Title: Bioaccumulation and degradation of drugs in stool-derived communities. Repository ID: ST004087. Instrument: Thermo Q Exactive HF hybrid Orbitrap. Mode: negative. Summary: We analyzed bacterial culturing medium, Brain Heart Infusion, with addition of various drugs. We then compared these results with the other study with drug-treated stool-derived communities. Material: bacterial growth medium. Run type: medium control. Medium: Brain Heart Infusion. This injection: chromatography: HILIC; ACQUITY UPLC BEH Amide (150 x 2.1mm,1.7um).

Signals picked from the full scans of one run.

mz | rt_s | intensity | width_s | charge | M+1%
98.024 | 85 | 2.1e5 | 7 | - | -
178.815 | 85 | 1.7e5 | 6 | - | -
97.780 | 85 | 1.7e5 | 4 | - | -
516.996 | 85 | 1.6e5 | 4 | - | -
212.056 | 85 | 1.5e5 | 5 | - | -
308.945 | 85 | 1.2e5 | 2 | - | -
540.072 | 85 | 1.0e5 | 6 | - | -
323.061 | 85 | 1.0e5 | 5 | - | -
313.079 | 85 | 9.9e4 | 5 | - | -
77.261 | 85 | 9.6e4 | 6 | - | -
202.072 | 85 | 9.8e5 | 5 | 1 | 12
160.061 | 85 | 8.0e5 | 5 | - | -
373.083 | 85 | 7.1e5 | 6 | 1 | 16
299.063 | 85 | 5.8e5 | 6 | - | -
203.997 | 85 | 2.9e5 | 6 | - | -
238.049 | 85 | 1.8e5 | 4 | - | -
481.009 | 85 | 1.4e5 | 4 | - | -
239.058 | 85 | 1.2e5 | 10 | - | -
405.064 | 85 | 1.1e5 | 6 | - | -
145.923 | 85 | 1.0e5 | 21 | - | -
141.019 | 86 | 2.6e5 | 8 | - | -
373.058 | 86 | 1.6e5 | 7 | - | -
110.035 | 86 | 1.0e5 | 6 | - | -
149.474 | 86 | 1.0e5 | 12 | - | -
291.055 | 86 | 9.2e4 | 5 | - | -
258.048 | 86 | 1.2e6 | 6 | - | -
442.104 | 86 | 3.5e5 | 5 | - | -
347.098 | 86 | 2.0e5 | 5 | - | -
162.022 | 86 | 1.8e5 | 13 | - | -
194.288 | 86 | 1.1e5 | 6 | - | -
112.040 | 86 | 9.5e4 | 5 | - | -
195.048 | 87 | 8.9e5 | 3 | - | -
363.095 | 87 | 3.1e5 | 5 | - | -
341.052 | 87 | 2.1e5 | 6 | - | -
316.065 | 87 | 1.7e5 | 5 | - | -
195.820 | 87 | 1.2e5 | 7 | - | -
437.070 | 87 | 1.1e5 | 6 | - | -
382.988 | 87 | 1.0e5 | 7 | - | -
386.042 | 87 | 5.9e5 | 4 | 1 | 14
465.211 | 87 | 4.1e5 | 6 | 1 | 32
226.995 | 87 | 2.1e5 | 8 | - | -
225.088 | 87 | 1.9e5 | 6 | - | -
148.061 | 87 | 1.9e5 | 4 | - | -
105.018 | 87 | 1.4e5 | 3 | - | -
241.035 | 87 | 1.2e5 | 10 | - | -
151.039 | 87 | 9.9e4 | 12 | - | -
203.092 | 87 | 9.8e4 | 4 | - | -
194.999 | 87 | 4.2e5 | 4 | - | -
281.089 | 87 | 3.3e5 | 8 | - | -
223.046 | 87 | 2.9e5 | 4 | - | -
165.092 | 87 | 2.7e5 | 9 | - | -
122.024 | 87 | 1.9e5 | 7 | - | -
231.029 | 87 | 1.6e5 | 6 | - | -
527.250 | 87 | 1.5e5 | 4 | - | -
260.033 | 87 | 1.2e5 | 8 | - | -
156.041 | 87 | 1.1e5 | 5 | - | -
329.111 | 88 | 1.3e5 | 5 | - | -
168.066 | 88 | 1.1e5 | 4 | - | -
253.011 | 88 | 9.2e4 | 9 | - | -
103.003 | 89 | 4.8e5 | 16 | - | -
477.149 | 89 | 1.8e5 | 3 | - | -
301.012 | 89 | 9.4e4 | 12 | - | -
200.998 | 89 | 9.2e4 | 29 | - | -
156.066 | 89 | 3.6e5 | 6 | - | -
199.061 | 89 | 2.4e5 | 7 | - | -
231.992 | 89 | 1.8e5 | 13 | - | -
371.121 | 89 | 1.4e5 | 5 | - | -
181.071 | 89 | 1.0e5 | 3 | - | -
311.169 | 90 | 1.5e5 | 9 | - | -
344.085 | 90 | 1.1e5 | 4 | - | -
317.066 | 90 | 3.0e5 | 4 | - | -
395.082 | 90 | 1.8e5 | 4 | - | -
248.096 | 90 | 1.5e5 | 8 | - | -
319.063 | 90 | 1.0e5 | 5 | - | -
181.061 | 90 | 9.5e4 | 5 | - | -
184.061 | 91 | 8.5e5 | 5 | 1 | 10
141.019 | 91 | 3.4e5 | 5 | - | -
194.046 | 91 | 2.2e5 | 6 | - | -
208.065 | 91 | 1.6e5 | 6 | - | -
383.144 | 92 | 1.6e5 | 6 | - | -
332.147 | 92 | 1.3e5 | 6 | - | -
243.018 | 92 | 9.6e4 | 5 | - | -
299.919 | 92 | 1.6e5 | 8 | - | -
305.216 | 92 | 1.5e5 | 7 | - | -
61.987 | 92 | 8.7e5 | 5 | - | -
179.034 | 92 | 2.6e5 | 10 | - | -
229.029 | 92 | 1.3e5 | 5 | - | -
137.035 | 93 | 4.8e5 | 5 | - | -
277.184 | 93 | 2.8e5 | 5 | - | -
202.083 | 93 | 1.3e5 | 4 | - | -
220.101 | 93 | 1.0e5 | 5 | - | -
228.055 | 93 | 5.4e5 | 4 | - | -
204.087 | 93 | 3.5e5 | 6 | - | -
291.200 | 93 | 2.4e5 | 5 | - | -
142.032 | 93 | 2.4e5 | 5 | - | -
162.838 | 93 | 2.2e5 | 6 | - | -
160.841 | 93 | 2.1e5 | 7 | - | -
284.938 | 93 | 2.1e5 | 6 | - | -
354.193 | 93 | 1.9e5 | 9 | - | -
235.082 | 93 | 1.9e5 | 4 | - | -
240.911 | 93 | 1.3e5 | 12 | - | -
320.045 | 93 | 1.1e5 | 12 | - | -
155.034 | 93 | 1.0e5 | 7 | - | -
260.064 | 93 | 9.3e4 | 9 | - | -
186.023 | 94 | 1.0e6 | 5 | - | -
168.033 | 94 | 4.4e5 | 3 | - | -
187.861 | 94 | 1.9e5 | 5 | - | -
134.864 | 94 | 1.8e5 | 8 | - | -
279.083 | 94 | 1.7e5 | 4 | - | -
252.065 | 94 | 1.2e5 | 4 | - | -
200.056 | 94 | 1.1e5 | 4 | - | -
127.039 | 94 | 1.1e5 | 14 | - | -
215.092 | 94 | 9.2e4 | 11 | - | -
257.151 | 94 | 4.1e5 | 6 | - | -
218.013 | 94 | 4.1e5 | 4 | - | -
236.056 | 94 | 3.1e5 | 10 | - | -
270.008 | 94 | 1.9e5 | 4 | - | -
185.045 | 94 | 1.1e5 | 8 | - | -
330.081 | 95 | 7.8e5 | 4 | 1 | 11
258.044 | 95 | 6.4e5 | 4 | 1 | 11
217.035 | 95 | 5.7e5 | 6 | 1 | 10
94.994 | 95 | 5.5e5 | 3 | - | -
144.029 | 95 | 4.0e5 | 6 | - | -
235.926 | 95 | 2.3e5 | 18 | - | -
210.041 | 95 | 1.5e5 | 4 | - | -
136.040 | 95 | 1.1e5 | 5 | - | -
199.038 | 95 | 1.0e5 | 7 | - | -
157.050 | 95 | 9.5e5 | 4 | 1 | 7
119.034 | 95 | 6.9e5 | 1 | - | -
221.049 | 95 | 3.4e5 | 3 | - | -
311.061 | 95 | 3.1e5 | 9 | - | -
194.996 | 95 | 2.7e5 | 4 | - | -
165.022 | 95 | 1.8e5 | 11 | - | -
277.054 | 95 | 1.6e5 | 2 | - | -
221.065 | 95 | 1.5e5 | 6 | - | -
147.029 | 95 | 9.3e4 | 5 | - | -
146.045 | 96 | 1.1e6 | 3 | 1 | 5
219.062 | 96 | 1.5e5 | 4 | - | -
253.093 | 96 | 1.3e5 | 3 | - | -
220.061 | 96 | 1.3e6 | 6 | - | -
209.066 | 96 | 9.0e5 | 3 | 1 | 7
261.008 | 96 | 7.7e5 | 5 | 1 | 10
232.939 | 96 | 1.8e5 | 6 | - | -
187.072 | 96 | 1.4e5 | 4 | - | -
268.083 | 96 | 1.4e5 | 4 | - | -
211.082 | 97 | 7.0e5 | 6 | 1 | 8
354.066 | 97 | 1.8e5 | 3 | - | -
359.125 | 97 | 1.7e5 | 3 | 1 | 21
188.933 | 97 | 1.5e5 | 12 | - | -
226.072 | 97 | 1.4e5 | 3 | - | -
129.019 | 97 | 1.4e6 | 2 | - | -
332.135 | 98 | 9.3e5 | 3 | 1 | 15
300.109 | 98 | 3.8e5 | 3 | 1 | 12
187.022 | 98 | 2.8e5 | 4 | - | -
326.086 | 98 | 1.8e5 | 3 | - | -
346.151 | 98 | 1.1e5 | 3 | - | -
302.125 | 98 | 9.7e4 | 3 | - | -
141.091 | 98 | 1.9e5 | 6 | - | -
101.024 | 99 | 6.9e5 | 5 | - | -
61.987 | 99 | 5.7e5 | 3 | - | -
134.046 | 99 | 4.1e5 | 4 | - | -
261.059 | 99 | 3.0e5 | 3 | - | -
283.104 | 99 | 2.3e5 | 3 | - | -
330.192 | 99 | 2.3e5 | 6 | 1 | 19
301.104 | 99 | 1.9e5 | 3 | - | -
188.092 | 99 | 1.6e5 | 6 | - | -
291.989 | 99 | 9.8e4 | 3 | - | -
224.056 | 99 | 1.3e6 | 4 | 1 | 10
218.960 | 99 | 6.3e5 | 4 | - | -
137.024 | 99 | 4.9e5 | 5 | - | -
161.045 | 99 | 4.4e5 | 6 | - | -
239.077 | 99 | 4.4e5 | 2 | - | -
281.114 | 99 | 3.5e5 | 6 | 1 | 16
285.119 | 99 | 1.8e5 | 2 | - | -
247.063 | 99 | 1.4e5 | 2 | - | -
292.997 | 99 | 1.1e5 | 3 | - | -
152.035 | 100 | 9.5e5 | 3 | 1 | 7
241.119 | 100 | 8.3e5 | 4 | 1 | 13
249.079 | 100 | 5.0e5 | 2 | - | -
165.076 | 100 | 3.1e5 | 3 | - | -
241.093 | 100 | 2.5e5 | 3 | - | -
233.028 | 100 | 1.6e5 | 2 | - | -
248.082 | 100 | 1.5e5 | 2 | - | -
323.014 | 100 | 1.2e5 | 11 | - | -
180.015 | 100 | 1.2e5 | 4 | - | -
108.045 | 100 | 1.4e6 | 3 | 1 | 6
243.044 | 100 | 1.1e6 | 3 | 1 | 9
139.006 | 100 | 9.2e5 | 4 | - | -
175.061 | 100 | 7.7e5 | 4 | - | -
255.135 | 100 | 7.3e5 | 4 | 1 | 13
251.094 | 100 | 6.5e5 | 2 | - | -
160.061 | 100 | 6.3e5 | 4 | - | -
197.031 | 100 | 5.9e5 | 9 | - | -
144.991 | 100 | 5.2e5 | 7 | - | -
267.135 | 100 | 4.0e5 | 4 | 1 | 16
195.077 | 100 | 3.3e5 | 12 | - | -
235.043 | 100 | 3.3e5 | 3 | - | -
191.056 | 100 | 3.1e5 | 4 | - | -
231.087 | 100 | 3.1e5 | 7 | - | -
159.007 | 100 | 2.0e5 | 5 | - | -
